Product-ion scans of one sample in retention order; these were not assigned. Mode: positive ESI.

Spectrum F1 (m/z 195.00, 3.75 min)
{(55.933;12.94),(91.058;27.51),(134.057;13.35),(147.068;20.98),(149.075;100.00),(163.072;29.47)}

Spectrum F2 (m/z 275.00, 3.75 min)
{(55.934;60.38),(113.939;19.15),(194.005;100.00),(198.965;50.63)}

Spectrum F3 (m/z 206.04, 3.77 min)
{(73.027;33.76),(132.044;24.77),(160.038;100.00),(160.045;18.19),(160.099;36.38),(185.005;19.54),(189.075;39.53)}

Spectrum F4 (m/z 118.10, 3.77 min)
{(55.053;6.51),(55.933;4.67),(58.065;100.00),(59.073;25.93),(59.932;2.23),(61.927;3.02),(71.929;21.08),(72.080;3.26),(72.936;27.61),(76.934;8.00),(89.933;2.73),(89.944;12.47)}

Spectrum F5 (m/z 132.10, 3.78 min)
{(55.933;17.81),(62.930;6.36),(71.929;2.04),(72.935;17.40),(72.939;2.74),(73.936;13.23),(86.095;7.44),(89.942;3.04),(90.903;100.00),(90.939;3.06)}

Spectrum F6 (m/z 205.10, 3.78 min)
{(77.035;10.58),(85.023;8.34),(91.052;5.75),(115.055;49.32),(117.059;16.31),(117.069;14.67),(118.064;71.58),(128.049;13.65),(130.068;3.44),(132.073;6.93),(132.081;3.46),(143.074;32.45),(144.076;10.85),(146.061;100.00),(159.069;11.41),(159.090;38.01),(183.086;16.32),(188.069;89.31)}

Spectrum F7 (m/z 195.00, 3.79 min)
{(53.939;55.20),(91.057;14.34),(95.968;44.18),(109.098;47.10),(136.046;35.06),(149.088;55.05),(163.035;57.56),(163.075;76.78),(177.108;100.00)}

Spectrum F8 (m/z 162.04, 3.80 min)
{(70.068;11.57),(73.029;100.00),(82.009;5.77),(102.085;15.04),(103.041;2.16),(116.073;50.15),(144.041;10.21),(144.063;10.21)}

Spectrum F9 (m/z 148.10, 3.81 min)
{(59.052;95.30),(65.042;100.00)}

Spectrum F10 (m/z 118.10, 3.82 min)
{(55.935;12.85),(58.064;100.00),(59.072;31.13),(59.929;5.65),(65.037;4.58),(71.929;12.51),(72.084;4.13),(72.937;42.41),(76.932;2.84),(89.939;10.07),(90.045;4.62),(91.054;15.78),(100.933;3.26)}

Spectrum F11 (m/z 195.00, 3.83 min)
{(91.056;17.25),(120.044;100.00),(121.062;99.41),(163.074;46.17)}

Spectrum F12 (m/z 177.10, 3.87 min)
{(55.933;16.05),(56.942;2.70),(89.941;3.39),(96.959;10.57),(117.932;17.48),(130.063;12.24),(149.020;100.00),(159.065;18.04)}

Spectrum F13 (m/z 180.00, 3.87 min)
{(143.577;100.00)}

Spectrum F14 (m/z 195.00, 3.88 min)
{(65.038;23.33),(92.048;12.34),(120.042;100.00),(136.045;3.75),(155.058;8.00),(163.076;24.62)}

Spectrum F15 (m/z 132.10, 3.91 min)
{(51.025;4.39),(63.023;3.49),(65.039;3.76),(66.047;2.07),(71.929;3.12),(72.933;6.37),(73.936;3.23),(77.039;11.96),(79.053;4.36),(89.039;16.13),(90.046;14.77),(90.903;11.87),(91.052;2.23),(93.056;6.03),(103.053;3.91),(104.048;2.21),(105.068;8.54),(106.065;2.23),(115.053;45.98),(116.046;2.07),(117.057;100.00),(130.064;32.29)}

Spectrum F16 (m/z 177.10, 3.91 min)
{(55.933;100.00),(65.036;25.88),(71.931;13.61),(72.935;31.98),(89.941;15.22),(91.054;81.64),(96.963;84.28),(117.934;34.84),(132.993;12.34),(135.079;12.43),(135.918;37.40),(149.025;78.37)}

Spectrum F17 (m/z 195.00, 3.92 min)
{(92.051;31.84),(98.063;8.22),(120.043;100.00),(132.904;9.56),(136.049;29.03),(163.042;10.60),(163.072;31.79),(167.083;10.72),(177.097;22.08)}

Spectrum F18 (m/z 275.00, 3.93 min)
{(221.069;100.00)}

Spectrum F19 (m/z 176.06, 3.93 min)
{(134.891;100.00)}

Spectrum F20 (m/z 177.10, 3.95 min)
{(55.934;22.08),(65.036;11.90),(90.905;21.10),(91.055;28.16),(94.895;50.32),(96.960;43.58),(117.938;12.02),(121.025;16.24),(121.033;8.12),(130.062;25.24),(131.084;25.35),(149.024;100.00)}

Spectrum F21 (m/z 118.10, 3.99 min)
{(55.934;9.77),(56.046;3.13),(58.065;100.00),(59.073;22.07),(59.931;3.24),(71.928;12.29),(72.937;42.55),(89.939;18.14),(91.052;8.11)}

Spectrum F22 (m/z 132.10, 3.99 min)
{(55.933;14.33),(62.925;2.34),(71.928;10.00),(72.935;28.20),(73.938;11.41),(86.096;9.71),(89.942;17.69),(90.047;6.99),(90.902;100.00),(90.937;4.22),(103.949;3.01),(113.956;4.72),(115.057;11.07),(117.060;18.58),(130.061;15.12)}

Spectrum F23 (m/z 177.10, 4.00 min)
{(55.934;43.70),(56.948;18.08),(56.952;14.47),(59.051;7.36),(65.036;7.73),(71.932;28.44),(72.940;76.07),(89.939;6.81),(91.055;36.57),(96.960;28.30),(117.935;26.00),(118.087;20.83),(121.030;10.54),(121.043;21.08),(132.078;22.02),(133.056;22.11),(135.925;44.68),(149.025;100.00),(158.958;30.20)}

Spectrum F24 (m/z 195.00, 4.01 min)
{(107.061;43.22),(120.044;45.76),(135.041;36.39),(163.077;100.00),(177.121;69.49)}

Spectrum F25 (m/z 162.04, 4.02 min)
{(55.935;5.98),(70.066;8.36),(73.029;100.00),(79.055;5.33),(82.016;12.67),(88.038;9.38),(116.071;41.99)}

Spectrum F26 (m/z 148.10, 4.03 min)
{(148.040;100.00)}

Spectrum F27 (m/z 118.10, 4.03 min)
{(55.054;2.70),(55.935;6.81),(57.935;2.08),(58.065;100.00),(59.073;35.98),(65.040;2.20),(71.926;19.92),(72.078;3.09),(72.936;39.66),(76.929;6.39),(76.936;2.40),(89.937;11.31),(89.951;2.59)}

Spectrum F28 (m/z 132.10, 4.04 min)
{(55.933;4.31),(62.930;6.09),(69.076;2.13),(71.929;14.65),(72.936;23.06),(73.937;15.58),(86.098;17.81),(89.941;9.95),(90.902;100.00),(113.964;8.20)}

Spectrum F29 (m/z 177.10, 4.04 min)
{(55.936;3.87),(65.037;4.17),(72.941;51.22),(73.085;13.26),(96.959;33.08),(117.934;16.83),(135.921;12.05),(135.934;30.13),(149.022;100.00),(149.031;18.93),(160.080;19.62)}

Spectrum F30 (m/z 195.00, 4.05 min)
{(55.020;21.19),(77.034;37.61),(105.068;19.52),(107.048;29.55),(108.051;29.68),(136.045;100.00),(177.114;25.34)}

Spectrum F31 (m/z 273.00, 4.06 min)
{(213.107;100.00)}

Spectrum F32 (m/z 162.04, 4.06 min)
{(60.080;6.47),(70.066;23.96),(73.028;100.00),(82.011;20.52),(89.043;4.50),(99.967;9.54),(103.045;9.69),(116.048;5.14),(116.070;56.05),(119.052;5.21),(144.070;8.59)}

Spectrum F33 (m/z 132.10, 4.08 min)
{(55.934;7.33),(62.931;11.93),(69.069;4.35),(71.927;6.65),(72.927;5.58),(72.937;15.34),(73.937;8.43),(86.106;3.64),(90.903;100.00),(90.942;7.48),(113.966;5.58),(117.060;4.24),(130.061;5.96)}

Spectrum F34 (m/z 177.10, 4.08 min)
{(55.935;58.01),(56.942;23.18),(59.051;11.80),(65.040;35.11),(71.928;6.51),(72.936;33.01),(91.054;19.54),(94.900;29.93),(96.959;25.20),(114.986;21.96),(117.935;16.67),(118.084;5.56),(119.052;5.58),(135.930;44.78),(149.027;100.00)}

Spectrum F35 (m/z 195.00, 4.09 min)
{(108.053;81.40),(136.046;60.89),(163.041;66.67),(163.078;100.00)}

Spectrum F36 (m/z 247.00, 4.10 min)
{(55.051;35.40),(205.976;68.50),(205.991;34.25),(246.998;100.00)}

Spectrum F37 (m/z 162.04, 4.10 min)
{(60.080;3.59),(70.065;4.95),(73.028;100.00),(98.958;6.92),(103.036;4.70),(116.072;38.94),(126.965;5.22),(133.905;2.68),(144.064;16.69)}

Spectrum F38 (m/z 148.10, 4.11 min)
{(130.033;100.00),(148.103;35.57)}

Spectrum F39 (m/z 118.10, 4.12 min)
{(55.935;11.77),(56.943;2.76),(58.065;100.00),(59.074;22.88),(71.929;11.01),(72.078;2.33),(72.936;48.59),(76.934;2.41),(89.940;12.36)}

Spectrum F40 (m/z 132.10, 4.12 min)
{(55.935;6.00),(62.929;7.36),(69.068;2.20),(71.927;2.81),(71.933;2.25),(72.932;30.98),(73.935;3.42),(86.098;6.15),(89.939;9.50),(90.902;100.00),(90.942;13.90),(103.956;4.06)}

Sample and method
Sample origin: Mus musculus
Instrument: ABI Sciex 5600 TripleTOF
Preparation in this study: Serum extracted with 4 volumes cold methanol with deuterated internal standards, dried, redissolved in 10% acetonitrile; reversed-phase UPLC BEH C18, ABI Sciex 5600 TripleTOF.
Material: serum
Genotype: wild type
Treatment: none (chow diet)
Sample: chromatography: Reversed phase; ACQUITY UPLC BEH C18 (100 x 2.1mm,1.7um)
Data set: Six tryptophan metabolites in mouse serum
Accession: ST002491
